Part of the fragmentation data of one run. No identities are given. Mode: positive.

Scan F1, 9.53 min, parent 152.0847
95.957; 837,
106.067; 3743,
110.036; 1084,
110.080; 1576,
110.094; 1281,
118.970; 542,
123.094; 985,
124.082; 1035,
135.052; 1232,
137.106; 1133,
152.084; 10000

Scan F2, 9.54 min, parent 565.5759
281.299; 3037,
282.283; 10000,
283.288; 2003,
299.311; 5498,
300.317; 770,
309.334; 2551,
310.316; 9019,
311.318; 1980,
327.343; 4434,
328.349; 818,
565.576; 8037

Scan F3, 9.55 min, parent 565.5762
281.302; 2761,
282.284; 9673,
283.287; 1720,
299.311; 4905,
300.315; 1113,
309.332; 3035,
310.316; 10000,
311.320; 1906,
312.328; 463,
327.344; 4575,
328.344; 1273,
565.577; 8130

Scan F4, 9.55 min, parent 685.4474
123.123; 51,
197.092; 72,
233.151; 59,
269.121; 67,
282.288; 88,
311.164; 67,
455.312; 63,
473.041; 53,
475.386; 65,
477.359; 53,
496.299; 96,
518.076; 53,
665.487; 69,
669.111; 61,
683.397; 74,
685.448; 10000

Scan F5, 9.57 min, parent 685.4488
665.479; 70,
685.447; 10000

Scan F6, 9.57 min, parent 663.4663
251.050; 1606,
327.082; 5225,
328.089; 1493,
363.181; 501,
383.149; 4829,
384.146; 1191,
385.145; 539,
439.210; 9688,
440.212; 1995,
495.274; 7739,
496.284; 1417,
497.288; 558,
551.333; 4888,
552.339; 1796,
607.400; 10000,
608.399; 3298,
609.402; 1163,
663.462; 8174

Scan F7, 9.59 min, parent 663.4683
153.070; 821,
251.051; 2140,
327.082; 5273,
328.090; 1219,
363.187; 1716,
383.148; 7090,
439.210; 6167,
440.217; 1393,
495.274; 8311,
496.266; 1318,
551.345; 2810,
552.343; 1791,
597.296; 796,
607.400; 10000,
608.406; 4353,
661.388; 945,
661.491; 970,
663.466; 10000

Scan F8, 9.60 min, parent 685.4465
90.977; 248,
131.071; 218,
140.980; 298,
207.101; 278,
209.914; 317,
310.312; 327,
345.180; 238,
433.044; 208,
558.052; 218,
563.482; 248,
585.524; 317,
680.867; 208,
681.543; 258,
682.399; 238,
682.672; 367,
683.471; 218,
683.639; 347,
685.446; 10000

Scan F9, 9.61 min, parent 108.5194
108.037; 3279,
108.061; 10000,
108.084; 6230,
108.516; 1803

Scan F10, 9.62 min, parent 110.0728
83.996; 1182,
87.006; 979,
88.005; 3277,
89.002; 2331,
97.010; 1655,
98.007; 979,
100.014; 1858,
101.944; 574,
106.017; 1419,
110.074; 10000

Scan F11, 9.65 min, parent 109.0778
78.999; 2108,
83.058; 570,
83.999; 627,
92.019; 826,
97.011; 1083,
103.953; 656,
109.078; 10000

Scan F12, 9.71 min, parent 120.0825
77.036; 1000,
91.053; 500,
103.060; 812,
105.048; 938,
105.072; 625,
120.082; 10000

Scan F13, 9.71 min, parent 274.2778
88.076; 1643,
113.062; 750,
118.070; 786,
137.061; 893,
161.026; 1143,
165.087; 1000,
173.093; 1143,
190.019; 464,
205.056; 607,
207.096; 1071,
214.101; 893,
216.084; 536,
228.205; 1250,
231.137; 1036,
255.248; 1143,
256.252; 500,
274.281; 10000

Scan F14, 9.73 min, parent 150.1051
93.035; 623,
107.070; 996,
108.053; 706,
117.056; 457,
118.008; 1785,
118.969; 747,
124.097; 789,
126.070; 1245,
133.078; 913,
150.105; 10000

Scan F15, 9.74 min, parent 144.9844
114.961; 623,
121.967; 10000,
123.967; 2125,
131.964; 5532,
133.959; 958,
144.984; 2542

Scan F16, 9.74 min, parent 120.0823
79.058; 541,
103.062; 1212,
105.067; 1289,
120.082; 10000

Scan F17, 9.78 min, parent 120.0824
79.053; 849,
95.060; 409,
103.056; 1006,
105.075; 1478,
120.082; 10000

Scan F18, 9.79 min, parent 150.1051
77.001; 873,
108.898; 602,
110.062; 482,
111.075; 512,
122.073; 512,
132.054; 542,
133.038; 602,
133.074; 813,
150.108; 10000

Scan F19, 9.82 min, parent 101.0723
85.028; 535,
101.073; 10000

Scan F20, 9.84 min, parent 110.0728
79.002; 2318,
83.061; 1003,
88.008; 2629,
93.048; 865,
97.010; 3391,
110.073; 10000

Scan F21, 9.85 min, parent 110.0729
77.999; 345,
78.997; 690,
83.067; 1552,
87.007; 575,
88.006; 2500,
89.004; 891,
97.081; 690,
100.017; 862,
110.073; 10000

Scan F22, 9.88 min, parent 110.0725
77.999; 542,
79.001; 1084,
88.006; 1328,
93.045; 367,
97.012; 1416,
99.001; 472,
110.072; 10000

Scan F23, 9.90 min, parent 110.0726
78.999; 659,
82.066; 774,
88.004; 1891,
91.011; 1118,
97.011; 917,
99.014; 430,
110.074; 10000

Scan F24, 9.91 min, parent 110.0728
80.049; 501,
88.001; 501,
92.050; 692,
97.011; 620,
98.002; 620,
102.958; 477,
110.074; 10000

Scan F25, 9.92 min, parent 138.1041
81.048; 635,
96.084; 635,
97.083; 612,
109.076; 431,
111.095; 431,
121.078; 408,
122.085; 1088,
138.105; 10000

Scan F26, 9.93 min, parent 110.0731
79.001; 1202,
98.005; 668,
106.015; 611,
107.057; 630,
110.073; 10000

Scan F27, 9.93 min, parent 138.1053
81.071; 733,
85.069; 323,
95.063; 352,
96.079; 762,
97.094; 909,
98.101; 792,
110.075; 499,
119.071; 850,
123.078; 674,
138.107; 10000

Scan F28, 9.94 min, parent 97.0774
82.068; 1354,
97.076; 10000

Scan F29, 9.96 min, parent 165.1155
83.062; 3206,
84.064; 662,
91.054; 598,
96.071; 449,
96.087; 684,
103.056; 1646,
111.060; 513,
120.084; 6196,
122.077; 577,
123.098; 940,
124.073; 2350,
124.090; 3142,
125.019; 534,
125.083; 3269,
147.094; 1666,
148.087; 1432,
149.062; 470,
165.115; 10000

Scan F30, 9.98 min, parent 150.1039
80.949; 2883,
107.075; 936,
108.084; 899,
109.050; 524,
109.078; 1760,
110.082; 2247,
111.047; 712,
111.069; 1011,
123.089; 1161,
133.064; 412,
133.082; 824,
134.065; 1760,
136.103; 861,
150.107; 10000

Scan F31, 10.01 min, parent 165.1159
79.054; 257,
83.062; 760,
93.934; 223,
107.063; 313,
120.092; 268,
121.077; 235,
123.084; 235,
124.089; 1273,
125.085; 2123,
132.050; 201,
137.105; 313,
147.069; 279,
147.096; 961,
148.087; 1967,
149.089; 804,
150.023; 335,
150.090; 346,
165.115; 10000

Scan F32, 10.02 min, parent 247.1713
124.089; 10000,
125.089; 1365,
148.089; 679,
165.111; 468,
247.169; 1289

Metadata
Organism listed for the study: Homo sapiens
Acquired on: maXis
Preparation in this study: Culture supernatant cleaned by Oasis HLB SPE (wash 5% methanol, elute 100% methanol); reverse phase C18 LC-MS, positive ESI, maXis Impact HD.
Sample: method: C18 reverse phase, positive ESI, maXis Impact HD; strain: Bacteroides salyersiae CL02T12C01; extract: SPE, 100% methanol elution; medium: tryptic soy broth; material: culture supernatant; setting: anaerobic
Data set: HMP cultures full set
Tags: bacteria, cultures, gut
Accession: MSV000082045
